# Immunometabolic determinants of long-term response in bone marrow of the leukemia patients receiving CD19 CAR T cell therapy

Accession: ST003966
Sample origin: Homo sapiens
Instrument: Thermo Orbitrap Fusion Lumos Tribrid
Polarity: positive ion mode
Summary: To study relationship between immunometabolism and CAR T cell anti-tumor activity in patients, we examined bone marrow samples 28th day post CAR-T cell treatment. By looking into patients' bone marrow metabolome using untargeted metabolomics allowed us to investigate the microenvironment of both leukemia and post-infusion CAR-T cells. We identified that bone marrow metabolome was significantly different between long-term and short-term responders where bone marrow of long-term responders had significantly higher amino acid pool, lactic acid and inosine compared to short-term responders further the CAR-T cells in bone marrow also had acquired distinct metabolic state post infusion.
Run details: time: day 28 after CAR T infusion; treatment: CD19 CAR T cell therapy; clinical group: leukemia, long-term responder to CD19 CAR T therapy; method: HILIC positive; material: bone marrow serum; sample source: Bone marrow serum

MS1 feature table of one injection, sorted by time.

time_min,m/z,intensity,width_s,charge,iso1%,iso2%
7.39,104.988,1.3e6,3,-,-,-
7.39,297.989,8.3e5,4,-,-,-
7.40,165.013,1.8e6,5,-,-,-
7.41,133.982,6.0e5,5,-,-,-
7.41,116.992,5.0e5,3,-,-,-
7.42,178.291,8.0e5,2,-,-,-
7.42,162.112,6.9e5,2,-,-,-
7.43,322.970,2.1e5,3,-,-,-
7.44,98.058,1.8e6,6,-,-,-
7.44,416.110,9.3e5,5,-,-,-
7.44,311.147,8.9e5,4,-,-,-
7.44,326.056,7.5e5,5,-,-,-
7.44,408.961,6.0e5,4,-,-,-
7.44,333.129,4.8e5,3,-,-,-
7.44,355.110,4.8e5,3,-,-,-
7.44,374.963,4.7e5,6,-,-,-
7.44,580.115,4.7e5,4,-,-,-
7.44,326.957,3.8e5,2,-,-,-
7.44,490.963,3.1e5,3,-,-,-
7.44,399.148,2.2e5,24,-,-,-
7.44,127.140,2.0e5,14,-,-,-
7.45,292.960,9.1e5,4,-,-,-
7.45,195.996,9.0e5,3,-,-,-
7.45,366.975,5.1e5,4,-,-,-
7.45,638.999,3.9e5,2,-,-,-
7.45,289.165,3.2e5,4,-,-,-
7.45,335.110,3.2e5,5,-,-,-
7.45,171.104,2.1e5,4,-,-,-
7.46,584.029,1.1e6,3,-,-,-
7.46,74.096,5.9e5,12,-,-,-
7.46,226.988,5.0e5,5,-,-,-
7.46,277.999,5.0e5,3,-,-,-
7.46,242.038,4.4e5,5,-,-,-
7.46,448.979,4.0e5,5,-,-,-
7.46,406.044,3.5e5,6,-,-,-
7.46,538.968,3.2e5,4,-,-,-
7.46,352.246,2.0e5,4,-,-,-
7.47,518.019,4.9e5,5,-,-,-
7.47,158.067,2.2e5,6,-,-,-
7.48,519.026,1.4e6,3,-,-,-
7.48,601.029,3.5e5,3,-,-,-
7.48,336.116,2.6e5,3,-,-,-
7.49,521.036,1.9e6,3,-,-,-
7.49,76.076,1.8e6,3,-,-,-
7.49,166.017,9.2e5,3,-,-,-
7.49,204.123,7.7e5,3,-,-,-
7.49,118.086,6.1e5,26,-,-,-
7.49,141.066,5.1e5,2,-,-,-
7.49,284.020,2.7e5,3,-,-,-
7.49,204.134,2.4e5,4,-,-,-
7.50,162.998,7.8e5,3,-,-,-
7.50,184.980,6.2e5,3,-,-,-
7.50,194.117,6.2e5,9,-,-,-
7.50,262.038,5.9e5,3,-,-,-
7.50,266.983,4.1e5,3,-,-,-
7.51,348.986,3.7e5,2,-,-,-
7.51,341.266,2.8e5,29,-,-,-
7.51,228.997,1.9e5,5,-,-,-
7.52,179.079,4.8e5,3,-,-,-
7.52,277.089,3.5e5,2,-,-,-
7.52,280.188,2.1e5,7,-,-,-
7.52,328.966,1.9e5,10,-,-,-
7.52,244.954,9.9e5,5,-,-,-
7.52,761.016,9.1e5,4,1,19,-
7.52,299.009,8.9e5,5,-,-,-
7.52,498.112,5.2e5,5,-,-,-
7.52,366.975,5.1e5,5,-,-,-
7.52,456.966,4.1e5,5,-,-,-
7.52,250.178,3.7e5,28,-,-,-
7.52,538.969,3.4e5,4,-,-,-
7.52,165.013,2.9e5,3,-,-,-
7.52,580.115,2.4e5,5,-,-,-
7.52,288.121,2.3e5,6,-,-,-
7.52,333.992,2.3e5,4,-,-,-
7.52,488.046,2.2e5,4,-,-,-
7.52,228.022,1.9e5,8,-,-,-
7.53,284.972,1.3e6,6,-,-,-
7.53,292.960,1.1e6,5,-,-,-
7.53,416.110,7.2e5,5,-,-,-
7.53,556.995,6.8e5,5,-,-,-
7.53,408.960,4.6e5,5,-,-,-
7.53,351.027,4.5e5,3,-,-,-
7.53,316.116,3.5e5,23,-,-,-
7.53,490.963,3.0e5,3,-,-,-
7.53,638.999,2.9e5,5,-,-,-
7.53,463.015,2.6e5,3,-,-,-
7.53,326.957,2.6e5,5,-,-,-
7.53,104.999,2.3e5,5,-,-,-
7.53,268.967,2.3e5,3,-,-,-
7.54,271.002,1.4e6,3,-,-,-
7.54,374.963,6.5e5,5,-,-,-
7.54,202.969,4.7e5,17,-,-,-
7.54,326.056,4.3e5,5,-,-,-
7.55,188.068,5.6e5,3,-,-,-
7.55,166.086,5.2e5,4,1,19,-
7.55,186.981,2.7e5,6,-,-,-
7.56,394.044,1.6e6,3,1,14,21
7.56,476.046,1.2e6,3,1,15,16
7.56,230.038,1.2e6,3,-,-,-
7.56,558.050,7.2e5,3,-,-,-
7.56,140.068,5.1e5,13,-,-,-
7.56,185.030,3.2e5,5,-,-,-
7.56,408.308,2.8e5,19,-,-,-
7.56,640.052,2.6e5,3,-,-,-
7.56,335.110,2.3e5,5,-,-,-
7.56,355.245,2.0e5,7,-,-,-
7.57,251.137,1.1e6,14,-,-,-
7.57,104.071,7.7e5,5,-,-,-
7.57,421.233,3.0e5,26,-,-,-
7.58,436.017,3.5e5,3,-,-,-
7.58,292.068,3.0e5,3,-,-,-
7.58,336.116,1.8e5,2,-,-,-
7.59,249.026,8.9e5,2,-,-,-
7.59,437.023,8.7e5,2,-,-,-
7.59,166.017,3.8e5,2,-,-,-
7.59,486.187,3.7e5,2,-,-,-
7.59,519.026,3.6e5,2,-,-,-
7.59,246.963,2.2e5,4,-,-,-
7.60,329.014,1.7e6,2,-,-,-
7.60,307.032,1.0e6,2,-,-,-
7.61,266.983,1.6e6,3,-,-,-
7.61,348.986,9.4e5,3,-,-,-
7.61,430.989,5.3e5,2,-,-,-
7.62,74.096,6.3e5,2,-,-,-
7.62,144.102,4.7e5,5,-,-,-
7.63,267.089,1.6e6,3,1,9,-
7.63,168.099,1.3e6,3,1,6,-
7.63,146.118,1.2e6,4,1,8,-
7.63,116.071,6.9e5,9,-,-,-
7.63,374.963,5.4e5,9,-,-,-
7.63,679.013,4.2e5,5,-,-,-
7.63,311.009,3.1e5,12,-,-,-
7.63,269.021,2.4e5,9,-,-,-
7.63,426.988,2.4e5,16,-,-,-
7.63,349.092,2.2e5,2,-,-,-
7.63,245.107,2.0e5,5,-,-,-
7.64,128.953,1.0e6,13,-,-,-
7.64,292.960,9.0e5,10,-,-,-
7.64,244.954,8.7e5,15,-,-,-
7.64,226.988,6.2e5,16,-,-,-
7.64,282.978,4.4e5,8,-,-,-
7.64,322.970,3.1e5,18,-,-,-
7.64,300.121,3.0e5,23,1,30,-
7.64,408.960,2.7e5,8,-,-,-
7.64,118.972,2.5e5,16,-,-,-
7.64,252.157,1.8e5,28,-,-,-
7.64,538.969,1.8e5,4,-,-,-
7.65,271.002,7.9e5,8,-,-,-
7.65,176.128,4.9e5,6,-,-,-
7.65,186.986,4.9e5,9,-,-,-
7.65,170.025,4.8e5,4,-,-,-
7.65,263.137,3.6e5,14,-,-,-
7.65,198.110,3.2e5,4,-,-,-
7.65,148.043,3.1e5,6,-,-,-
7.66,173.078,8.1e5,40,-,-,-
7.66,241.155,4.4e5,27,-,-,-
7.66,223.966,3.1e5,3,-,-,-
7.66,165.063,2.4e5,4,-,-,-
7.66,431.936,2.2e5,3,-,-,-
7.66,380.028,1.8e5,3,-,-,-
7.67,245.948,1.2e6,3,1,26,11
7.67,267.930,1.1e6,3,-,-,-
7.67,134.019,7.4e5,3,-,-,-
7.67,298.025,6.3e5,4,-,-,-
7.67,349.933,5.1e5,3,-,-,-
7.67,144.009,2.2e5,3,-,-,-
7.67,203.980,2.1e5,3,-,-,-
7.68,213.011,3.5e5,3,-,-,-
7.68,90.055,3.2e5,5,-,-,-
7.68,191.029,3.1e5,2,-,-,-
7.68,295.014,1.8e5,3,-,-,-
7.69,231.035,7.9e5,4,1,8,-
7.69,313.038,4.2e5,4,-,-,-
7.69,395.041,2.1e5,3,-,-,-
7.70,117.066,2.0e6,2,-,-,-
7.71,161.030,1.1e6,4,-,-,-
7.71,104.071,7.0e5,5,-,-,-
7.71,139.048,6.2e5,4,-,-,-
7.71,325.036,4.1e5,4,-,-,-
7.71,273.167,2.0e5,27,-,-,-
7.71,280.954,1.9e5,20,-,-,-
7.72,327.251,5.3e5,31,-,-,-
7.72,214.105,4.4e5,4,-,-,-
7.72,230.038,3.0e5,4,-,-,-
7.72,243.033,2.6e5,4,-,-,-
7.73,74.096,7.8e5,6,-,-,-
7.73,125.107,5.9e5,13,1,11,-
7.73,192.123,4.3e5,4,-,-,-
7.73,261.131,3.7e5,63,-,-,-
7.73,283.115,2.9e5,7,-,-,-
7.73,305.097,2.2e5,6,-,-,-
7.73,153.063,1.9e5,22,-,-,-
7.73,314.238,1.8e5,27,-,-,-
7.74,327.079,2.1e5,6,-,-,-
7.76,344.985,4.7e5,19,1,12,-
7.77,225.121,1.9e6,4,1,9,5
7.77,129.066,1.3e6,3,-,-,-
7.77,80.131,1.2e6,9,-,-,-
7.77,313.235,9.6e5,30,-,-,-
7.77,83.060,6.3e5,24,-,-,-
7.77,357.261,5.3e5,32,-,-,-
7.77,173.030,5.0e5,3,-,-,-
7.77,247.103,4.2e5,5,-,-,-
7.77,307.113,2.5e5,3,-,-,-
7.77,329.095,2.3e5,2,-,-,-
7.77,285.131,2.2e5,2,-,-,-
7.78,262.982,4.9e5,19,-,-,-
7.78,186.149,2.7e5,5,-,-,-
7.80,149.096,2.0e5,15,-,-,-
7.81,198.995,9.8e5,3,1,9,-
7.81,74.096,8.1e5,6,-,-,-
7.81,177.014,7.2e5,3,-,-,-
7.81,280.999,4.3e5,3,-,-,-
7.81,97.076,2.1e5,22,-,-,-
7.81,245.100,1.9e5,29,-,-,-
7.82,158.964,2.0e5,20,-,-,-
7.82,171.149,1.8e5,25,-,-,-
7.84,160.133,5.5e5,4,1,9,-
7.84,118.086,5.5e5,5,-,-,-
7.84,80.948,3.1e5,22,-,-,-
7.84,139.123,2.5e5,16,-,-,-
7.84,180.979,2.4e5,19,-,-,-
7.84,195.024,2.0e5,6,-,-,-
7.84,335.279,1.8e5,20,-,-,-
7.85,217.105,1.5e6,32,1,8,-
7.85,125.107,7.0e5,8,-,-,-
7.87,128.954,8.5e5,6,-,-,-
7.87,83.060,6.6e5,6,-,-,-
7.87,106.086,4.1e5,16,-,-,-
7.87,144.982,1.8e5,22,-,-,-
7.88,124.087,5.2e5,16,-,-,-
7.88,302.940,1.9e5,9,-,-,-
7.89,198.087,2.6e5,4,-,-,-
7.90,199.001,3.0e5,20,-,-,-
7.90,172.133,2.3e5,4,-,-,-
7.91,134.018,1.4e6,4,-,-,-
7.92,318.191,1.2e6,3,1,16,-
7.92,348.100,3.9e5,3,-,-,-
7.92,147.003,2.6e5,28,-,-,-
7.93,144.102,1.8e6,3,-,-,-
7.93,125.021,1.4e6,3,-,-,-
7.93,200.068,6.5e5,3,-,-,-
7.93,216.022,5.7e5,5,-,-,-
7.93,166.084,2.2e5,3,-,-,-
7.93,233.087,2.0e5,3,-,-,-
7.94,298.025,1.0e6,5,-,-,-
7.94,85.028,7.3e5,4,-,-,-
7.94,189.123,4.9e5,4,-,-,-
7.94,162.396,3.6e5,3,-,-,-
7.94,218.988,3.5e5,3,-,-,-
7.94,211.105,3.0e5,6,-,-,-
7.94,258.032,1.9e5,3,-,-,-
7.95,345.200,1.7e6,3,-,-,-
7.95,327.052,8.7e5,5,-,-,-
7.95,176.128,4.3e5,4,-,-,-
7.95,159.918,3.9e5,4,-,-,-
7.95,160.108,3.6e5,5,-,-,-
7.95,164.354,3.4e5,4,-,-,-
7.95,164.351,3.3e5,4,-,-,-
7.95,160.097,2.7e5,4,-,-,-
7.95,370.051,2.6e5,2,-,-,-
7.95,212.992,2.2e5,6,-,-,-
7.96,178.288,1.5e6,3,-,-,-
7.96,176.029,9.6e5,3,-,-,-
7.96,245.049,9.1e5,5,-,-,-
7.96,122.096,3.1e5,106,-,-,-
7.96,147.076,3.1e5,8,-,-,-
7.96,86.060,3.0e5,7,-,-,-
7.97,161.829,4.6e5,5,-,-,-
7.97,287.059,3.3e5,4,-,-,-
7.98,80.131,1.0e6,8,-,-,-
7.99,287.070,8.2e5,4,-,-,-
7.99,114.066,7.3e5,2,-,-,-
7.99,398.100,3.1e5,2,-,-,-
8.00,162.116,1.7e6,2,-,-,-
8.00,194.117,2.4e5,5,-,-,-
8.01,307.110,1.9e6,4,1,8,-
8.01,263.146,1.6e6,3,-,-,-
8.01,285.128,1.3e6,2,-,-,-
8.01,133.074,1.2e6,4,-,-,-
8.01,438.180,5.1e5,2,-,-,-
8.01,482.143,4.9e5,2,-,-,-
8.01,460.162,3.6e5,2,-,-,-
8.01,170.033,3.2e5,4,-,-,-
8.01,106.086,3.1e5,4,-,-,-
8.01,440.122,2.4e5,4,-,-,-
8.01,155.056,1.8e5,3,-,-,-
8.02,210.085,1.2e6,4,1,7,-
8.02,146.092,8.9e5,4,-,-,-
8.02,258.044,4.4e5,4,-,-,-
8.02,171.076,1.9e5,4,-,-,-
8.03,316.176,2.4e5,3,-,-,-
8.03,218.988,2.2e5,3,-,-,-
8.03,232.067,1.8e5,5,-,-,-
8.04,132.102,3.9e5,10,-,-,-
8.04,251.137,3.5e5,11,-,-,-
8.05,118.086,5.8e5,10,-,-,-
8.05,148.097,1.8e5,5,-,-,-
8.06,162.104,1.9e5,5,-,-,-
8.07,268.999,1.5e6,8,1,7,-
8.07,172.133,1.4e6,4,1,8,-
8.07,143.118,3.1e5,28,-,-,-
8.07,97.076,2.8e5,14,-,-,-
8.08,217.105,1.3e6,19,1,10,-
8.08,125.107,9.0e5,11,-,-,-
8.08,313.235,7.7e5,19,-,-,-
8.08,173.078,6.1e5,18,-,-,-
8.08,124.087,5.8e5,8,-,-,-
8.08,128.953,4.6e5,6,-,-,-
8.08,118.123,3.9e5,14,-,-,-
8.08,327.251,3.4e5,18,-,-,-
8.08,139.123,3.2e5,15,-,-,-
8.09,126.136,1.5e6,9,-,-,-
8.09,80.131,1.0e6,17,-,-,-
8.10,144.102,8.4e5,4,1,9,-
8.10,262.982,2.9e5,8,-,-,-
8.10,80.948,2.4e5,7,-,-,-
8.11,225.208,7.9e5,29,-,-,-
8.11,146.081,6.1e5,4,-,-,-
8.11,140.002,5.8e5,24,-,-,-
8.11,650.229,4.5e5,5,1,27,-
8.11,278.139,4.1e5,31,-,-,-
8.11,655.185,2.0e5,5,1,33,-
8.12,124.087,6.2e5,9,-,-,-
8.12,399.251,3.5e5,52,1,31,-
8.12,202.217,2.0e5,28,-,-,-
8.14,106.086,6.4e5,9,-,-,-
8.14,415.154,1.9e5,3,-,-,-
8.15,360.112,6.2e5,3,-,-,-
8.15,246.033,2.8e5,9,-,-,-
8.15,112.076,2.1e5,6,-,-,-
8.16,162.025,3.6e5,3,-,-,-
8.17,140.043,6.8e5,2,-,-,-
8.17,446.110,5.7e5,6,1,13,-
8.17,269.125,5.4e5,3,-,-,-
8.17,211.058,5.4e5,3,-,-,-
8.17,291.107,2.9e5,3,-,-,-
8.17,303.065,2.9e5,3,-,-,-
8.17,171.113,2.5e5,4,-,-,-
8.18,126.136,1.4e6,2,-,-,-
8.18,142.047,2.8e5,2,-,-,-
8.19,151.048,1.7e6,3,1,7,-
8.19,407.165,1.3e6,3,-,-,-
8.19,130.063,4.0e5,3,-,-,-
8.19,433.128,2.7e5,4,-,-,-
8.19,442.129,1.9e5,3,-,-,-
8.20,314.070,1.0e6,4,1,9,-
8.20,455.110,6.0e5,4,1,12,-
8.20,323.070,3.8e5,3,-,-,-
8.20,460.239,3.1e5,3,-,-,-
8.20,464.110,2.7e5,3,-,-,-
8.20,420.147,2.3e5,3,-,-,-
8.21,104.071,2.5e5,4,-,-,-
8.22,182.115,6.1e5,4,1,9,-
8.23,101.060,2.9e5,8,-,-,-
8.23,161.130,2.3e5,4,-,-,-
8.24,134.081,1.1e6,4,-,-,-
8.24,125.107,8.1e5,5,1,11,-
8.24,104.071,4.0e5,4,-,-,-
8.24,406.132,3.2e5,6,-,-,-
8.24,233.040,2.8e5,3,-,-,-
8.24,174.087,2.5e5,5,-,-,-
8.24,389.132,2.1e5,3,-,-,-
8.25,90.055,1.9e6,4,1,4,-
8.25,74.096,1.1e6,18,-,-,-
8.25,365.105,8.0e5,4,1,14,-
8.25,367.150,4.2e5,3,1,21,-
8.25,363.028,2.1e5,9,-,-,-
8.26,362.217,2.4e5,4,-,-,-
8.26,377.166,2.0e5,45,-,-,-
8.26,134.019,1.9e5,5,-,-,-
8.27,247.058,2.0e5,3,-,-,-
8.27,291.022,1.8e5,4,-,-,-
8.28,120.003,9.9e5,2,-,-,-
8.28,416.213,9.4e5,3,1,19,-
8.28,304.176,6.5e5,3,1,14,-
8.28,421.168,4.9e5,4,1,20,-
8.29,360.202,3.6e5,3,-,-,-
8.29,250.178,2.3e5,16,-,-,-
8.29,102.037,2.2e5,2,-,-,-
8.30,118.086,1.6e6,4,1,5,-
8.30,132.077,1.6e6,3,-,-,-
8.30,76.039,8.6e5,4,-,-,-
8.30,316.176,6.5e5,4,1,17,-
8.30,295.129,6.1e5,3,1,14,-
8.30,266.173,3.5e5,4,-,-,-
8.30,354.015,2.9e5,4,-,-,-
8.30,317.111,2.3e5,3,-,-,-
8.30,408.309,1.8e5,8,1,27,-
8.31,259.093,1.6e6,4,1,11,-
8.31,332.033,4.3e5,4,-,-,-
8.31,122.081,3.3e5,13,-,-,-
8.31,203.053,3.3e5,2,-,-,-
8.31,302.970,3.0e5,4,-,-,-
8.31,281.074,3.0e5,5,-,-,-
8.31,201.030,2.8e5,4,-,-,-
8.31,179.049,2.6e5,4,-,-,-
8.31,259.005,2.3e5,4,-,-,-
8.31,127.050,2.2e5,4,-,-,-
8.32,372.186,1.4e6,4,1,16,-
